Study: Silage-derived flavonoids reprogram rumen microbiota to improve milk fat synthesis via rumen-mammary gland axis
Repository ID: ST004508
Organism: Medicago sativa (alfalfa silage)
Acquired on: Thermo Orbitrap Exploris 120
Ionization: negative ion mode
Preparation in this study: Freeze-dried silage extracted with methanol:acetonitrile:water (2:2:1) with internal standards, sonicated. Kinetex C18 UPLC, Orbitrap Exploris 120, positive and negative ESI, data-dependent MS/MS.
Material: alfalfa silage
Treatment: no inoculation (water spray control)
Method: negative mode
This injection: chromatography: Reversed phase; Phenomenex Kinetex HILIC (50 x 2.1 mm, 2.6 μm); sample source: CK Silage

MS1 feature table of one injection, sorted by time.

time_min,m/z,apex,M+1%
0.63,354.118,2.0e6,-
0.63,284.124,1.4e6,-
0.63,436.173,1.4e6,-
0.63,304.129,1.1e6,-
0.63,314.134,1.1e6,-
0.63,231.086,1.0e6,-
0.63,143.034,9.5e5,-
0.64,206.085,5.1e6,10
0.64,296.113,2.9e6,20
0.64,235.108,1.4e6,-
0.65,189.040,1.4e6,-
0.65,230.045,1.3e6,-
0.65,143.071,6.1e6,7
0.65,176.038,2.4e6,-
0.65,346.160,1.4e6,-
0.65,238.035,1.2e6,-
0.65,266.102,9.8e5,-
0.66,158.082,5.3e6,-
0.66,198.076,2.1e6,-
0.66,183.113,1.3e6,-
0.66,322.095,1.2e6,-
0.66,276.084,1.0e6,-
0.66,85.029,9.4e5,-
0.66,278.105,4.2e6,-
0.66,285.060,1.7e6,-
0.66,341.086,1.5e6,-
0.67,353.097,3.5e6,18
0.67,313.055,1.4e6,-
0.67,115.040,1.1e6,-
0.68,386.999,9.5e5,-
0.68,340.102,6.6e6,17
0.68,277.118,5.7e6,15
0.68,302.134,3.0e6,12
0.68,221.102,2.5e6,-
0.70,343.069,2.0e6,-
0.70,237.079,1.4e6,-
0.70,330.166,1.2e6,-
0.70,321.071,2.7e6,12
0.73,291.097,5.0e6,18
0.73,89.020,2.2e6,-
0.73,323.133,1.5e6,-
0.73,328.150,1.1e6,-
0.73,261.006,1.0e6,-
0.73,149.027,1.7e6,-
0.74,356.145,1.4e6,-
0.75,287.066,2.0e6,19
0.75,279.083,1.5e6,-
0.75,220.064,1.3e6,-
0.75,230.012,1.1e6,-
0.75,222.076,3.3e6,-
0.75,138.019,1.4e6,-
0.77,351.129,1.3e6,-
0.77,253.034,1.6e6,-
0.77,275.124,9.4e5,-
0.78,188.092,7.6e6,9
0.78,169.991,1.2e6,-
0.78,305.159,1.2e6,-
0.78,353.086,1.1e6,-
0.79,243.170,1.6e6,-
0.81,229.071,1.2e6,-
0.81,307.056,1.1e6,21
0.81,379.112,1.2e6,20
0.82,248.059,2.4e6,11
0.82,230.048,1.6e6,-
0.83,184.061,3.3e6,11
0.83,355.065,2.7e6,-
0.83,109.029,1.3e6,-
0.83,151.003,1.1e6,-
0.84,152.011,2.5e6,10
0.84,228.106,1.3e6,-
0.84,238.069,1.2e6,-
0.85,221.102,1.9e6,11
0.85,374.170,1.7e6,24
0.86,195.065,1.7e6,11
0.86,261.087,7.8e6,13
0.87,217.107,1.8e6,12
0.87,303.118,1.6e6,-
0.87,403.170,1.0e6,-
0.88,151.060,9.9e5,-
0.88,259.129,7.1e6,11
0.89,280.081,1.6e6,-
0.91,727.191,1.2e6,31
0.93,169.013,4.3e6,9
0.94,357.084,2.9e6,14
0.94,175.097,1.3e6,-
0.96,96.969,1.8e6,-
0.96,189.076,1.0e6,-
0.99,255.053,2.7e6,11
0.99,453.210,2.2e6,26
0.99,204.079,1.6e6,-
1.00,665.179,2.7e6,38
1.00,445.126,2.4e6,37
1.00,397.160,1.8e6,22
1.00,287.066,1.7e6,-
1.00,323.030,1.4e6,-
1.00,655.224,1.3e6,45
1.00,431.228,1.2e6,25
1.00,521.125,2.6e6,30
1.00,116.050,9.7e5,-
1.01,497.067,1.4e6,25
1.02,220.064,5.7e6,-
1.02,261.040,3.0e6,-
1.02,430.156,2.8e6,15
1.02,239.058,1.5e6,15
1.02,317.134,1.6e6,-
1.02,325.195,1.1e6,-
1.04,293.113,5.5e6,17
1.04,324.191,6.6e6,-
1.04,315.095,2.9e6,-
1.04,181.013,1.1e6,-
1.05,291.061,2.2e6,16
1.05,291.097,1.7e6,20
1.06,151.039,1.5e6,-
1.06,307.102,2.9e6,-
1.06,198.032,2.8e6,13
1.06,285.084,1.9e6,-
1.06,388.171,1.3e6,19
1.11,252.087,4.2e6,-
1.13,145.050,1.5e6,-
1.14,333.118,1.1e6,18
1.15,211.060,2.7e6,11
1.17,265.032,1.1e6,11
1.17,237.996,9.6e5,-
1.18,75.008,2.0e6,-
1.27,201.037,2.0e6,-
1.27,161.081,1.5e6,9
1.31,131.071,3.5e6,7
1.31,183.029,1.6e6,-
1.36,202.964,9.4e5,-
1.42,369.081,2.2e6,18
1.47,202.977,9.8e5,-
1.59,263.139,1.7e6,-
1.59,174.001,1.3e6,-
1.59,171.027,1.7e6,-
1.62,141.016,4.3e6,-
1.66,232.974,2.5e6,-
1.66,417.102,2.1e6,19
1.75,109.029,3.0e6,6
1.81,141.016,4.3e6,-
1.97,146.965,1.3e6,-
2.03,141.016,4.5e6,-
2.15,150.055,1.1e6,-
2.17,101.024,2.8e6,-
2.21,302.103,1.5e6,-
2.24,123.045,1.4e6,8
2.29,258.037,1.6e6,12
2.30,302.150,2.5e6,-
2.30,138.055,3.0e6,9
2.30,355.066,1.3e6,21
2.31,245.092,2.3e6,-
2.31,298.140,1.0e6,-
2.32,695.255,2.7e6,41
2.32,362.144,1.4e6,19
2.32,175.097,1.0e6,-
2.34,227.053,2.3e6,-
2.34,257.063,1.1e6,-
2.35,313.089,1.1e6,-
2.35,324.192,2.6e6,19
2.36,272.113,1.3e6,-
2.36,203.055,1.2e6,-
2.37,369.081,6.8e6,18
2.37,406.164,2.7e6,16
2.37,137.060,2.2e6,-
2.37,241.086,1.0e6,-
2.37,351.118,4.6e6,20
2.37,391.149,3.2e6,25
2.37,303.180,1.6e6,16
2.37,389.133,1.2e6,-
2.37,217.107,1.0e6,-
2.39,243.170,2.2e6,13
2.39,281.053,1.4e6,-
2.39,291.137,1.3e6,17
2.39,502.155,1.3e6,24
2.39,266.066,1.3e6,-
2.40,439.159,5.0e6,25
2.41,252.087,4.0e6,-
2.41,211.028,1.8e6,-
2.41,475.136,1.6e6,24
2.41,277.155,1.4e6,-
2.41,453.150,1.3e6,25
2.41,359.100,2.4e6,15
2.41,393.129,2.0e6,-
2.41,429.105,1.2e6,17
2.42,695.254,3.3e6,39
2.42,271.096,2.2e6,22
2.42,538.118,1.3e6,23
2.42,544.192,9.6e5,31
2.44,319.117,5.1e6,18
2.44,178.050,1.2e6,-
2.44,351.128,1.1e6,-
2.44,305.159,1.1e6,-
2.45,261.087,6.5e6,14
2.45,93.034,6.4e6,6
2.45,87.008,4.1e6,-
2.45,121.029,1.9e6,-
2.45,301.139,1.8e6,-
2.45,189.076,1.5e6,-
2.45,307.056,1.1e6,-
2.46,259.128,1.5e6,-
2.46,286.129,9.9e5,-
2.46,223.135,3.8e6,10
2.46,197.081,3.6e6,12
2.46,293.123,1.5e6,-
2.46,283.045,9.5e5,-
2.47,491.139,6.2e6,21
2.47,711.249,2.7e6,34
2.48,215.011,1.8e6,-
2.48,274.038,1.3e6,-
2.48,151.039,3.5e6,11
2.48,361.068,1.9e6,18
2.48,319.129,1.6e6,21
2.48,107.050,1.5e6,-
2.49,103.003,4.6e6,-
2.49,535.095,1.7e6,-
2.49,388.087,1.4e6,18
2.49,295.003,1.3e6,-
2.49,529.058,1.3e6,29
2.50,566.147,8.1e6,47
2.50,178.086,1.8e6,-
2.50,301.128,1.3e6,-
2.50,130.998,7.3e6,5
2.50,513.113,2.0e6,34
2.50,324.155,1.0e6,-
2.51,407.133,6.6e6,21
2.52,563.160,4.8e6,26
2.52,171.092,2.8e6,-
2.52,277.082,2.7e6,-
2.52,135.044,2.7e6,-
2.52,307.102,2.4e6,14
2.52,158.081,1.5e6,-
2.52,519.150,3.8e6,30
2.52,431.118,3.2e6,19
2.52,429.232,2.4e6,20
2.52,561.144,1.9e6,32
2.52,315.074,1.3e6,-
2.52,501.197,1.2e6,-
2.52,496.134,1.2e6,-
2.52,373.024,1.1e6,-
2.52,344.181,1.0e6,-
2.52,541.132,9.6e5,39
2.52,169.076,9.5e5,-
2.53,360.128,2.1e6,-
2.53,401.110,2.1e6,-
2.54,341.086,3.1e6,-
2.54,300.107,2.0e6,-
2.54,211.024,9.7e5,-
2.55,797.332,2.4e6,41
2.55,349.101,1.9e6,19
2.55,278.066,1.9e6,-
2.55,538.118,1.4e6,34
2.55,279.098,9.5e5,-
2.56,597.274,6.9e6,31
2.56,573.230,4.0e6,28
2.56,510.150,3.1e6,32
2.56,625.212,2.7e6,33
2.56,791.294,1.6e6,39
2.56,331.175,1.3e6,-
2.56,600.249,1.3e6,28
2.56,236.092,1.3e6,-
2.56,333.108,7.6e6,18
2.56,451.180,2.9e6,22
2.56,259.154,2.6e6,15
2.56,537.253,2.1e6,20
2.56,271.108,1.8e6,-
2.56,616.212,1.7e6,30
2.56,602.197,1.7e6,-
2.56,788.331,1.7e6,33
2.56,246.097,1.3e6,-
2.56,774.315,1.1e6,38
2.57,365.133,7.8e6,17
2.57,243.123,7.5e6,13
2.57,136.040,5.0e6,-
2.57,531.206,3.4e6,27
2.57,439.158,1.5e6,31
2.57,669.331,1.4e6,25
2.57,607.259,1.1e6,34
2.57,303.097,1.0e6,-
2.57,710.357,9.9e5,-
2.58,492.102,1.5e6,-
2.58,473.258,3.1e6,23
2.58,473.129,1.5e6,-
2.58,361.102,1.5e6,-
2.58,197.129,1.4e6,-
2.59,492.197,3.3e6,27
2.59,151.039,3.2e6,10
2.59,211.060,1.2e6,-
2.59,483.244,1.0e6,-
2.59,414.223,1.0e6,-
2.60,251.055,2.9e6,-
2.60,478.181,2.4e6,25
2.60,271.038,1.5e6,-
2.60,267.050,1.3e6,-
2.60,332.124,9.8e5,-
2.60,287.149,6.9e6,15
2.60,228.087,2.9e6,15
2.60,316.165,2.2e6,21
2.60,472.228,1.6e6,-
2.60,247.154,1.4e6,-
2.60,267.086,1.4e6,-
2.60,363.117,9.8e5,-
2.61,695.254,6.0e6,38
2.61,349.142,5.1e6,20
2.61,195.065,4.9e6,10
2.61,163.039,3.5e6,13
2.61,566.147,2.8e6,59
2.61,496.181,2.0e6,29
2.61,85.065,1.8e6,-
2.61,304.175,1.5e6,-
2.61,313.139,1.5e6,-
2.61,349.128,1.2e6,-
2.62,371.097,7.4e6,17
2.62,359.052,3.2e6,19
2.62,323.076,3.2e6,16
2.62,386.071,2.6e6,14
2.62,455.154,2.3e6,19
2.62,574.154,2.1e6,27
2.62,413.107,2.0e6,19
2.62,560.139,1.6e6,-
2.62,577.117,9.7e5,-
2.62,517.284,2.9e6,22
2.62,209.081,1.6e6,-
2.62,91.055,1.0e6,-
2.62,323.051,9.9e5,-
2.63,561.144,1.8e6,38
2.63,152.011,1.7e6,-
2.64,244.027,3.4e6,-
2.64,307.092,1.5e6,-
2.64,131.076,1.2e6,-
2.64,358.175,8.2e6,22
2.64,325.091,5.7e6,18
2.64,317.134,4.7e6,14
2.64,179.055,2.4e6,-
2.64,203.092,2.3e6,-
2.64,428.097,1.7e6,-
2.65,225.076,3.2e6,-
2.65,211.096,2.1e6,-
2.65,308.076,1.7e6,-
2.65,508.216,1.2e6,-
2.66,365.053,6.7e6,15
2.66,303.155,2.7e6,-
2.66,260.113,2.3e6,-
2.66,182.021,2.1e6,-
2.66,578.149,1.8e6,24
2.66,507.205,1.5e6,-
2.66,229.097,3.3e6,-
2.66,375.129,2.3e6,-
2.66,411.106,1.3e6,-
2.66,687.286,1.3e6,39
2.66,205.034,1.1e6,-
2.67,389.063,6.3e6,17
2.67,651.320,5.1e6,34
2.67,435.128,4.5e6,26
2.67,193.050,2.7e6,-
2.67,145.086,2.7e6,-
2.67,165.074,2.3e6,-
2.67,313.128,2.0e6,-
2.67,717.295,1.9e6,45
2.67,561.311,1.8e6,32
2.67,565.154,1.6e6,-
2.67,485.164,1.5e6,-
2.67,303.143,1.5e6,-
2.67,612.192,1.5e6,-
2.67,435.150,1.4e6,-
2.67,773.284,1.4e6,36
2.67,590.149,1.4e6,-
2.67,847.320,1.4e6,45
2.67,406.163,1.4e6,-
2.67,379.068,1.3e6,-
2.67,515.190,1.2e6,-
2.67,556.200,1.2e6,-
2.67,468.169,1.2e6,-
2.67,293.113,1.0e6,-
2.68,750.352,7.7e6,35
2.68,582.238,7.1e6,28
2.68,353.086,4.6e6,18
2.68,416.081,4.0e6,22
2.68,807.316,3.6e6,34
2.68,604.165,3.3e6,40
2.68,722.358,3.3e6,43
2.68,465.159,1.9e6,-
2.68,584.196,1.8e6,37
2.68,503.138,1.8e6,-
2.68,626.208,1.7e6,31
2.68,775.373,1.6e6,-
2.68,285.144,1.5e6,-
2.68,617.209,1.4e6,-
2.68,252.085,1.2e6,-
2.68,657.274,1.2e6,-
2.68,283.117,1.1e6,-
2.68,437.141,1.0e6,-
2.68,609.274,5.5e6,30
2.68,526.191,1.6e6,-
2.69,259.129,6.1e6,14
2.69,467.165,4.9e6,-
2.69,506.201,3.0e6,-
2.69,397.186,1.9e6,25
2.69,241.028,1.7e6,-
2.69,283.154,1.7e6,-
2.69,518.177,1.4e6,-
2.69,453.187,1.3e6,-
